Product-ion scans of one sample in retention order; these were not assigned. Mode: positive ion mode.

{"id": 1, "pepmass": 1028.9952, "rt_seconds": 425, "mass": [468.217, 533.261, 561.260, 562.246, 577.219, 747.339, 748.312, 858.386, 1000.529, 1001.445], "relInt": [47, 31, 100, 27, 33, 79, 28, 36, 30, 17]}

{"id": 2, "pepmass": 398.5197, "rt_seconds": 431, "mass": [147.132, 161.037, 166.115, 213.182, 214.102, 253.203, 338.072, 379.246, 380.285, 396.270], "relInt": [9, 10, 11, 9, 13, 16, 11, 9, 10, 100]}

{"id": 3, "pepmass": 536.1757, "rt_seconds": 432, "mass": [282.148, 294.069, 482.291, 492.134, 500.266, 501.256, 516.280, 517.265, 518.247, 519.278], "relInt": [4, 6, 6, 11, 64, 20, 51, 29, 100, 26]}

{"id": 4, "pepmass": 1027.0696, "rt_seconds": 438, "mass": [468.262, 531.245, 559.241, 560.228, 575.198, 745.312, 746.270, 856.350, 998.461, 999.445], "relInt": [49, 26, 100, 33, 43, 76, 29, 36, 37, 26]}

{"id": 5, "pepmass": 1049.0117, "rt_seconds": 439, "mass": [935.404, 936.433, 937.356, 990.500, 991.449, 992.441, 1004.551, 1020.533, 1021.509, 1022.480], "relInt": [13, 11, 9, 21, 21, 11, 9, 88, 100, 48]}

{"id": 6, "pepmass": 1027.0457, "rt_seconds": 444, "mass": [468.215, 531.289, 559.252, 560.255, 575.199, 745.300, 746.306, 856.351, 998.483, 999.473], "relInt": [49, 34, 100, 30, 37, 71, 32, 35, 28, 20]}

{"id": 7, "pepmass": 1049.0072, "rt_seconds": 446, "mass": [935.394, 936.424, 990.396, 991.464, 1003.528, 1004.508, 1020.485, 1021.514, 1022.484, 1046.608], "relInt": [19, 9, 18, 33, 8, 9, 99, 100, 46, 9]}

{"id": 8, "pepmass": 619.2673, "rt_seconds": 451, "mass": [389.335, 407.278, 408.272, 425.271, 426.291, 583.272, 584.254, 600.288, 601.249, 602.245], "relInt": [7, 27, 10, 27, 11, 39, 11, 18, 100, 32]}

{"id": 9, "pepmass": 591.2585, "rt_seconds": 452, "mass": [356.077, 393.264, 411.285, 412.267, 428.318, 429.296, 430.334, 572.335, 573.289, 574.289], "relInt": [10, 12, 100, 41, 6, 70, 30, 7, 80, 16]}

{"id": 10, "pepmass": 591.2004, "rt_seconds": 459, "mass": [393.280, 409.313, 411.301, 412.262, 427.289, 429.297, 571.208, 572.246, 573.269, 574.242], "relInt": [11, 13, 61, 14, 23, 37, 15, 18, 100, 33]}

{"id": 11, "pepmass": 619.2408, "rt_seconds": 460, "mass": [267.177, 405.247, 423.240, 425.286, 581.206, 583.235, 599.283, 600.236, 601.241, 602.234], "relInt": [16, 29, 40, 20, 19, 25, 69, 52, 100, 41]}

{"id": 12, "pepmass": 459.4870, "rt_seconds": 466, "mass": [267.175, 295.182, 387.230, 395.324, 405.263, 406.235, 423.250, 424.270, 441.248, 442.252], "relInt": [22, 20, 23, 15, 65, 22, 100, 17, 96, 33]}

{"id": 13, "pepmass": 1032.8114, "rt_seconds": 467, "mass": [919.400, 920.378, 921.477, 948.335, 986.547, 988.497, 1004.543, 1005.502, 1006.493, 1030.558], "relInt": [12, 15, 9, 7, 8, 10, 98, 100, 64, 7]}

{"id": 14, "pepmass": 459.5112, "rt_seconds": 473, "mass": [243.091, 387.249, 395.278, 405.288, 406.279, 423.233, 424.230, 440.223, 441.263, 442.223], "relInt": [27, 19, 20, 68, 22, 88, 28, 27, 100, 28]}

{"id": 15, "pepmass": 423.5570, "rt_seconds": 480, "mass": [223.092, 285.187, 295.113, 351.071, 367.202, 369.084, 395.135, 404.256, 405.205, 407.252], "relInt": [27, 51, 100, 87, 27, 70, 21, 28, 37, 42]}

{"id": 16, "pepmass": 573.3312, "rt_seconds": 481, "mass": [411.286, 412.328, 413.288, 483.928, 484.912, 500.940, 554.099, 555.188, 556.164, 557.005], "relInt": [100, 25, 10, 10, 16, 10, 12, 29, 17, 25]}

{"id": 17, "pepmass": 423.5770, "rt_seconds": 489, "mass": [283.234, 285.086, 295.111, 321.119, 369.158, 377.291, 404.216, 405.232, 406.211, 407.254], "relInt": [19, 35, 28, 16, 23, 16, 26, 100, 48, 15]}

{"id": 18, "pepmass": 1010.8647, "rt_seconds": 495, "mass": [468.228, 515.280, 543.271, 544.267, 559.193, 729.310, 730.301, 840.379, 982.513, 983.510], "relInt": [43, 33, 100, 28, 38, 97, 33, 28, 44, 23]}

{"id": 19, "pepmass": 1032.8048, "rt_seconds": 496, "mass": [860.330, 892.341, 918.400, 919.420, 920.390, 921.414, 988.524, 1004.531, 1005.513, 1006.454], "relInt": [4, 4, 5, 10, 10, 5, 7, 84, 100, 33]}

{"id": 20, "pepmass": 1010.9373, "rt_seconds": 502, "mass": [468.233, 515.255, 543.269, 544.249, 559.208, 729.308, 730.294, 840.393, 982.454, 983.483], "relInt": [50, 40, 100, 22, 44, 73, 36, 24, 39, 22]}

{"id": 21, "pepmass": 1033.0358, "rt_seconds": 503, "mass": [891.396, 919.437, 920.349, 921.378, 986.400, 988.477, 989.510, 1004.515, 1005.504, 1006.528], "relInt": [5, 12, 16, 5, 5, 10, 5, 81, 100, 41]}

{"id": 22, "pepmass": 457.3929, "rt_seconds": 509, "mass": [299.177, 393.209, 403.219, 411.246, 421.231, 422.243, 438.232, 439.248, 440.231, 441.257], "relInt": [11, 10, 9, 9, 31, 10, 14, 100, 29, 14]}

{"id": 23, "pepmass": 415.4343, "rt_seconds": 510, "mass": [117.025, 119.114, 127.142, 133.052, 151.023, 277.035, 279.013, 295.013, 397.181, 399.224], "relInt": [6, 100, 13, 17, 6, 8, 8, 40, 18, 5]}

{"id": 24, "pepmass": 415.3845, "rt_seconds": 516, "mass": [119.114, 127.117, 133.116, 171.056, 247.049, 277.014, 295.123, 396.220, 397.072, 398.199], "relInt": [100, 10, 16, 8, 10, 11, 35, 27, 12, 12]}

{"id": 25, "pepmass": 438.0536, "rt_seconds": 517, "mass": [173.116, 281.118, 283.158, 285.169, 311.172, 393.229, 403.232, 421.239], "relInt": [3, 4, 4, 12, 7, 10, 14, 100]}

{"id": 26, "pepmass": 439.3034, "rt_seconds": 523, "mass": [173.102, 283.159, 285.174, 311.157, 393.222, 403.255, 404.233, 421.216, 422.195, 423.230], "relInt": [5, 7, 12, 5, 7, 17, 8, 100, 31, 6]}

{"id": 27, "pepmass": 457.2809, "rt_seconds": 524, "mass": [393.302, 419.228, 420.232, 421.219, 422.239, 437.252, 438.273, 439.228, 440.226, 441.202], "relInt": [4, 5, 4, 43, 16, 17, 17, 100, 28, 4]}

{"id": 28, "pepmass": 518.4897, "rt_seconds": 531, "mass": [184.080, 185.059, 498.288, 500.282, 501.260, 502.257], "relInt": [100, 7, 3, 98, 28, 5]}

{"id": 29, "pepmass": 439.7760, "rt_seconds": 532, "mass": [161.089, 283.140, 393.237, 394.216, 395.231, 405.244, 420.270, 421.247, 422.226, 423.224], "relInt": [11, 6, 32, 12, 7, 7, 6, 34, 32, 100]}

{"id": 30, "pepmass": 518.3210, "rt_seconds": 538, "mass": [184.043, 185.073, 482.207, 499.268, 500.267, 501.240, 502.240], "relInt": [44, 4, 4, 5, 100, 31, 5]}

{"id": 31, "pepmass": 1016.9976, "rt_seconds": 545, "mass": [672.241, 734.294, 762.275, 763.280, 785.331, 789.320, 948.408, 949.482, 988.452, 989.459], "relInt": [29, 33, 59, 42, 51, 30, 100, 71, 74, 43]}

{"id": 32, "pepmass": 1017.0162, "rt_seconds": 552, "mass": [630.225, 706.238, 762.291, 763.302, 785.302, 790.345, 948.422, 949.433, 988.520, 989.525], "relInt": [26, 26, 63, 24, 38, 25, 100, 73, 53, 41]}

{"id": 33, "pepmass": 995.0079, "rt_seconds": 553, "mass": [468.242, 499.307, 527.294, 543.214, 713.341, 714.292, 824.387, 926.419, 966.517, 967.493], "relInt": [35, 27, 100, 27, 95, 31, 24, 33, 29, 21]}

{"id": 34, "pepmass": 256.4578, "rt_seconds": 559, "mass": [149.133, 175.096, 199.120, 218.931, 227.039, 229.084, 233.774, 236.959, 237.258, 239.195], "relInt": [38, 36, 65, 42, 71, 44, 59, 52, 100, 68]}

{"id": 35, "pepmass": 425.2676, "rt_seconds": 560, "mass": [251.131, 253.147, 269.140, 297.204, 323.139, 361.288, 379.273, 405.241, 407.294, 408.260], "relInt": [21, 14, 58, 16, 14, 36, 100, 12, 47, 14]}

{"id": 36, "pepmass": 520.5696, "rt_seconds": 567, "mass": [184.066, 185.050, 502.297, 503.313, 504.332], "relInt": [100, 9, 82, 27, 4]}

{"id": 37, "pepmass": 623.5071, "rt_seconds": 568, "mass": [369.093, 423.150, 424.181, 477.201, 478.169, 495.193, 496.238, 551.172, 569.125, 570.213], "relInt": [37, 100, 34, 56, 15, 35, 18, 61, 56, 22]}

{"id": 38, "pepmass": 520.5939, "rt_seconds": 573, "mass": [184.092, 502.300, 503.260, 504.255], "relInt": [27, 100, 28, 6]}

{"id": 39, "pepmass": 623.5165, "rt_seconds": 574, "mass": [369.133, 423.142, 477.206, 495.257, 551.277, 569.167, 576.171, 578.134, 605.196, 607.366], "relInt": [30, 100, 38, 43, 62, 98, 83, 44, 55, 31]}

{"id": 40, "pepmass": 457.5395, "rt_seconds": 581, "mass": [261.176, 329.210, 380.383, 398.305, 421.284, 422.313, 438.287, 439.271, 440.277, 441.264], "relInt": [21, 13, 14, 41, 17, 10, 21, 100, 28, 20]}

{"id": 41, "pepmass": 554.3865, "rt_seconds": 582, "mass": [337.097, 490.227, 491.170, 523.272, 523.932, 535.015, 535.291, 536.210, 537.140, 538.325], "relInt": [22, 50, 22, 25, 50, 22, 70, 100, 58, 24]}

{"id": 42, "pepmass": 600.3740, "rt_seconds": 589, "mass": [412.282, 429.400, 486.295, 564.286, 565.418, 580.404, 581.286, 582.395, 583.302, 584.308], "relInt": [10, 12, 10, 57, 22, 21, 51, 100, 75, 24]}

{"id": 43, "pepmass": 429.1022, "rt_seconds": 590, "mass": [269.108, 369.226, 370.329, 397.345, 409.302, 410.265, 411.287, 412.300], "relInt": [4, 21, 4, 3, 15, 6, 100, 30]}

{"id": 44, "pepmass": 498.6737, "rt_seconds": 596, "mass": [236.118, 480.347, 481.312, 482.355], "relInt": [10, 100, 33, 7]}

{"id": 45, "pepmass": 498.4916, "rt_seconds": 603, "mass": [184.052, 236.167, 478.354, 479.367, 480.352, 481.335, 482.281], "relInt": [4, 8, 17, 10, 100, 35, 5]}

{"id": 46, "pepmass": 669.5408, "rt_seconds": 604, "mass": [271.080, 331.081, 419.177, 558.190, 597.243, 623.186, 649.277, 650.390, 651.197, 652.426], "relInt": [15, 15, 23, 12, 16, 13, 14, 31, 33, 100]}

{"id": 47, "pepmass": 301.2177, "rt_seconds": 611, "mass": [170.985, 188.914, 237.116, 243.741, 245.003, 245.979, 282.353, 283.115, 299.334], "relInt": [11, 3, 3, 4, 100, 10, 4, 5, 3]}

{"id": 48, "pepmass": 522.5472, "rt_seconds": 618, "mass": [184.067, 185.099, 504.322, 505.282, 506.174], "relInt": [26, 4, 100, 35, 3]}

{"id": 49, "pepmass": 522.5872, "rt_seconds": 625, "mass": [184.014, 287.054, 305.090, 503.233, 504.261, 505.229, 506.206, 513.131], "relInt": [13, 3, 9, 8, 100, 35, 8, 6]}

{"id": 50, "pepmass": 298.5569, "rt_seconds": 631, "mass": [135.116, 147.178, 165.094, 169.115, 170.992, 198.178, 218.022, 271.116, 279.167, 280.087], "relInt": [7, 6, 6, 9, 8, 8, 20, 6, 100, 10]}

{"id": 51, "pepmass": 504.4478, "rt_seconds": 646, "mass": [200.050, 217.125, 299.160, 349.154, 350.166, 434.175, 485.251, 486.275, 487.282, 488.286], "relInt": [4, 4, 19, 24, 6, 4, 6, 100, 34, 14]}

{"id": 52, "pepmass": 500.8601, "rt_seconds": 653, "mass": [236.111, 402.969, 419.191, 421.208, 422.157, 481.330, 482.342, 483.326, 484.359, 485.176], "relInt": [5, 4, 15, 7, 3, 4, 100, 24, 7, 6]}

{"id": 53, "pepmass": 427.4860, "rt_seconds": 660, "mass": [309.216, 311.289, 324.299, 325.336, 329.185, 381.358, 391.212, 408.136, 409.214, 410.297], "relInt": [16, 13, 100, 19, 8, 6, 10, 10, 29, 16]}

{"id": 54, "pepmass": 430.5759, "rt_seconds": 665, "mass": [311.292, 312.299, 411.244, 412.391, 413.386], "relInt": [100, 24, 12, 5, 4]}

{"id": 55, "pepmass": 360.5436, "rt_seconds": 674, "mass": [172.014, 261.951, 286.996, 317.054, 317.889, 332.166, 341.301, 342.171, 343.222, 349.087], "relInt": [33, 93, 25, 37, 29, 28, 100, 36, 32, 34]}

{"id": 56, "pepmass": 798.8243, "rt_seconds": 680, "mass": [542.393, 543.293, 761.452, 763.352, 778.422, 779.495, 780.510, 781.480, 796.469, 797.307], "relInt": [10, 11, 4, 5, 8, 12, 7, 9, 100, 26]}

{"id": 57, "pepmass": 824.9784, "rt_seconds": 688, "mass": [398.422, 542.329, 696.415, 788.535, 804.152, 805.262, 805.523, 806.459, 807.471, 822.597], "relInt": [20, 28, 20, 26, 23, 37, 33, 56, 69, 100]}

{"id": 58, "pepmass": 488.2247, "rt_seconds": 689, "mass": [287.184, 304.262, 305.132, 364.179, 443.235, 452.320, 468.338, 469.355, 470.282, 471.184], "relInt": [14, 27, 41, 17, 16, 15, 48, 35, 100, 28]}

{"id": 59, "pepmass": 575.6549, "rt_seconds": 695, "mass": [332.075, 455.260, 477.119, 478.115, 532.248, 556.393, 557.181, 558.343, 559.234, 560.316], "relInt": [88, 61, 100, 22, 22, 41, 49, 30, 39, 29]}

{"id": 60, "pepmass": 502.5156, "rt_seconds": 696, "mass": [198.046, 259.208, 264.054, 484.264, 485.282, 486.252], "relInt": [10, 3, 8, 100, 37, 11]}

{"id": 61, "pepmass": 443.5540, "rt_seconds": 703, "mass": [261.158, 382.168, 383.149, 399.281, 407.247, 424.255, 424.977, 425.307, 426.298, 427.237], "relInt": [10, 8, 15, 8, 28, 39, 7, 100, 35, 16]}

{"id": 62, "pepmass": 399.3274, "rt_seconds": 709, "mass": [160.094, 287.070, 311.243, 355.350, 379.263, 380.006, 380.342, 381.360, 382.208, 387.138], "relInt": [31, 87, 50, 29, 30, 34, 38, 100, 30, 41]}

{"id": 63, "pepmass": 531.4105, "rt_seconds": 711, "mass": [349.133, 433.090, 462.214, 485.187, 511.393, 512.302, 513.241, 514.223, 515.258, 529.380], "relInt": [20, 17, 20, 16, 61, 100, 64, 44, 44, 17]}

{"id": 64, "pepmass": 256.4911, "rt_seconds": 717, "mass": [102.091, 116.133, 144.152, 158.088, 173.056, 186.163, 197.080, 213.192, 237.125, 237.872], "relInt": [100, 77, 24, 32, 20, 29, 20, 31, 58, 24]}

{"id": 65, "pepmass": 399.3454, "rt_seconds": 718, "mass": [311.361, 313.207, 327.180, 344.094, 357.072, 370.169, 379.298, 380.247, 381.291, 382.297], "relInt": [37, 45, 27, 53, 28, 27, 27, 29, 100, 35]}

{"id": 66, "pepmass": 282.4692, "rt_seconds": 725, "mass": [121.160, 149.164, 151.180, 163.196, 177.177, 191.187, 247.225, 248.239, 265.219, 266.242], "relInt": [9, 18, 8, 13, 10, 9, 100, 17, 83, 10]}

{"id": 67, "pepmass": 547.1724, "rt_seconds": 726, "mass": [349.178, 502.198, 511.347, 527.286, 529.300, 530.269, 530.940, 545.329], "relInt": [5, 3, 7, 3, 29, 12, 8, 100]}

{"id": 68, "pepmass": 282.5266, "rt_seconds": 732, "mass": [121.108, 135.137, 149.140, 163.123, 177.175, 191.100, 247.229, 248.282, 265.213, 266.322], "relInt": [7, 9, 17, 9, 9, 7, 100, 11, 77, 10]}

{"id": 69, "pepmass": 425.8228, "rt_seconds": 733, "mass": [185.174, 284.343, 301.147, 311.163, 321.358, 381.265, 385.241, 407.232, 408.342, 409.269], "relInt": [23, 53, 31, 24, 22, 100, 25, 70, 32, 79]}

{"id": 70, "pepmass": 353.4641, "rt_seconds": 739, "mass": [170.053, 239.120, 259.210, 311.210, 332.060, 334.098, 334.370, 335.049, 336.230, 337.119], "relInt": [25, 51, 19, 16, 19, 95, 100, 22, 26, 20]}

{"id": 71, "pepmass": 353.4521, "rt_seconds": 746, "mass": [149.022, 299.315, 317.218, 332.060, 332.992, 334.059, 334.260, 335.259, 337.109, 348.959], "relInt": [15, 14, 13, 15, 32, 100, 32, 75, 18, 14]}

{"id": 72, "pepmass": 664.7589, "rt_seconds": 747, "mass": [334.142, 335.160, 543.433, 551.322, 552.335, 607.312, 608.259, 645.307, 647.364, 648.450], "relInt": [100, 37, 22, 58, 31, 80, 40, 29, 38, 29]}

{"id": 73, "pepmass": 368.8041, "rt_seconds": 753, "mass": [177.209, 266.178, 298.272, 324.221, 326.227, 327.159, 328.991, 334.163, 350.867, 358.655], "relInt": [59, 52, 49, 86, 67, 100, 58, 90, 62, 64]}

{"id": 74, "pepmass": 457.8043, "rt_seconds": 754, "mass": [212.234, 284.186, 340.254, 366.384, 367.395, 397.316, 415.149, 438.362, 439.242, 440.328], "relInt": [28, 17, 17, 100, 22, 22, 16, 88, 34, 42]}

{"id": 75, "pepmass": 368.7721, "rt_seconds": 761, "mass": [199.033, 213.206, 241.119, 285.206, 313.125, 324.324, 327.144, 333.398, 349.318, 351.309], "relInt": [29, 21, 24, 19, 18, 100, 29, 18, 46, 30]}

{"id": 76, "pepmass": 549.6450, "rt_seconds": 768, "mass": [251.070, 489.353, 492.099, 503.194, 505.180, 507.183, 513.302, 531.345, 532.351, 533.321], "relInt": [7, 5, 8, 11, 9, 6, 10, 100, 49, 17]}

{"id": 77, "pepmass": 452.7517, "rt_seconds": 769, "mass": [309.205, 325.156, 410.288, 411.287, 413.236, 431.782, 432.204, 432.928, 433.407, 434.303], "relInt": [40, 19, 18, 62, 100, 21, 17, 14, 18, 13]}

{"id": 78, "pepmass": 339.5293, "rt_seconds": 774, "mass": [199.188, 227.146, 237.177, 241.153, 255.202, 283.296, 303.277, 304.352, 321.297, 322.286], "relInt": [9, 7, 5, 11, 9, 6, 27, 8, 100, 19]}

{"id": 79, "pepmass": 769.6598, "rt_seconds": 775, "mass": [295.170, 309.142, 323.075, 325.157, 411.186, 640.232, 655.379, 682.384, 751.228, 767.457], "relInt": [20, 100, 28, 60, 36, 23, 78, 18, 20, 39]}

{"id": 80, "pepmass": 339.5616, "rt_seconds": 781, "mass": [163.166, 171.086, 177.177, 185.195, 242.146, 279.267, 303.303, 315.116, 321.319, 322.243], "relInt": [12, 10, 10, 12, 19, 11, 25, 10, 100, 23]}

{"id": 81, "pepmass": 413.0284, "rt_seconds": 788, "mass": [191.123, 269.142, 301.168, 353.266, 367.237, 375.341, 393.325, 394.295, 395.287, 396.388], "relInt": [5, 3, 10, 12, 4, 4, 18, 10, 100, 3]}

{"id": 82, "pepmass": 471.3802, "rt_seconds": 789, "mass": [142.966, 351.203, 359.216, 391.291, 415.248, 425.261, 452.290, 453.202, 454.312, 469.449], "relInt": [45, 43, 58, 100, 34, 35, 73, 56, 36, 52]}

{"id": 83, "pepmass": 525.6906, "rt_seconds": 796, "mass": [233.162, 251.144, 270.302, 283.296, 489.313, 507.347, 508.329], "relInt": [4, 3, 7, 12, 4, 100, 33]}

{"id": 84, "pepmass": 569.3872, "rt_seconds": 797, "mass": [253.094, 287.123, 371.162, 383.192, 535.358, 550.377, 551.266, 552.352, 553.073, 567.579], "relInt": [61, 35, 77, 34, 55, 63, 100, 53, 38, 66]}

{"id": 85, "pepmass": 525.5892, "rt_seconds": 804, "mass": [244.276, 270.304, 283.224, 284.278, 327.167, 491.304, 506.333, 507.349, 508.345, 509.325], "relInt": [10, 30, 42, 11, 13, 12, 13, 100, 26, 15]}

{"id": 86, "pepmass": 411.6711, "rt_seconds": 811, "mass": [191.076, 229.155, 269.157, 270.144, 285.160, 341.239, 353.264, 354.217, 393.333, 395.303], "relInt": [9, 8, 25, 9, 7, 10, 100, 35, 16, 14]}

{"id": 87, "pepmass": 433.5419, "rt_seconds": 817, "mass": [218.990, 345.147, 387.184, 396.326, 403.098, 414.312, 414.472, 415.202, 418.084, 419.003], "relInt": [62, 45, 58, 63, 72, 100, 51, 58, 62, 61]}

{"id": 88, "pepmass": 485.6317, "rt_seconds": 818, "mass": [229.141, 255.185, 256.142, 287.284, 316.022, 353.180, 439.288, 466.383, 467.278, 483.347], "relInt": [20, 33, 40, 27, 22, 27, 29, 69, 26, 100]}

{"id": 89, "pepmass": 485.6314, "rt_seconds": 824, "mass": [256.198, 305.106, 341.181, 441.188, 462.341, 466.500, 467.203, 467.463, 468.340, 469.116], "relInt": [41, 100, 39, 58, 59, 74, 49, 55, 98, 47]}

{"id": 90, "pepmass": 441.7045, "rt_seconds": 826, "mass": [159.113, 184.902, 235.142, 287.186, 399.147, 422.354, 423.109, 423.390, 424.444, 425.139], "relInt": [38, 26, 32, 37, 48, 40, 65, 55, 100, 24]}

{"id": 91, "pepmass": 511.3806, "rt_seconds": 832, "mass": [255.160, 256.245, 283.243, 327.143, 461.181, 463.299, 464.207, 493.374, 509.368, 509.579], "relInt": [52, 27, 43, 40, 25, 34, 26, 38, 100, 87]}

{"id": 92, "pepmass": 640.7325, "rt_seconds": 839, "mass": [255.224, 283.245, 284.265, 311.344, 312.285, 595.303, 621.309, 622.397, 623.392, 638.378], "relInt": [8, 100, 19, 32, 17, 11, 9, 10, 11, 10]}

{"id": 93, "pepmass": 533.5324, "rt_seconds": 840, "mass": [195.068, 345.232, 371.260, 372.196, 373.248, 415.223, 416.240, 431.266, 432.310, 475.261], "relInt": [9, 8, 14, 59, 27, 27, 12, 100, 27, 12]}

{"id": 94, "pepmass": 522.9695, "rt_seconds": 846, "mass": [268.321, 270.302, 271.268, 296.297, 298.345, 299.348, 300.340], "relInt": [4, 61, 11, 6, 100, 17, 4]}

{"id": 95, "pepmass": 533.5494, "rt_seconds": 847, "mass": [195.074, 251.081, 371.222, 372.242, 373.229, 379.248, 431.270, 432.330, 515.247, 516.321], "relInt": [27, 36, 24, 53, 29, 100, 84, 39, 67, 33]}

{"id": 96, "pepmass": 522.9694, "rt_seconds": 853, "mass": [255.153, 270.331, 271.295, 296.280, 298.342, 299.366, 414.983, 487.291, 503.377, 507.281], "relInt": [8, 75, 12, 5, 100, 18, 5, 5, 5, 5]}

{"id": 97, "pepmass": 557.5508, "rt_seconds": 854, "mass": [283.285, 371.191, 372.225, 429.286, 439.283, 513.342, 538.252, 539.321, 541.337, 555.388], "relInt": [21, 43, 25, 27, 27, 26, 24, 43, 24, 100]}

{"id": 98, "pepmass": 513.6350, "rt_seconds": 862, "mass": [283.149, 327.165, 369.253, 455.191, 458.083, 477.327, 479.407, 495.252, 496.136, 497.305], "relInt": [37, 79, 40, 38, 63, 40, 100, 73, 29, 57]}

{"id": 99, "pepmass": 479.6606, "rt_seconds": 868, "mass": [197.085, 198.093, 230.053, 283.254, 419.295, 435.209, 439.015, 450.426, 460.423, 461.257], "relInt": [100, 9, 5, 7, 5, 11, 7, 9, 5, 21]}

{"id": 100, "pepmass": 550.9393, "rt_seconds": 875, "mass": [296.275, 297.225, 298.353, 299.350, 357.305, 491.256, 492.200, 534.304, 534.676, 535.375], "relInt": [6, 5, 100, 19, 4, 5, 4, 3, 4, 70]}

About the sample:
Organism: Fungi
MS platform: amaZon X
Preparation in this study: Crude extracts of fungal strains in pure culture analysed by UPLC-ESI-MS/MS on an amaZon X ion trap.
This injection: setting: root endosphere isolate; method: UPLC-ESI-MS/MS, amaZon X; material: crude extract of pure fungal culture
Project: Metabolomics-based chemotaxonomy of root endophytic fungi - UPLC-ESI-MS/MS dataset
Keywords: Endophytes, Fungi
MassIVE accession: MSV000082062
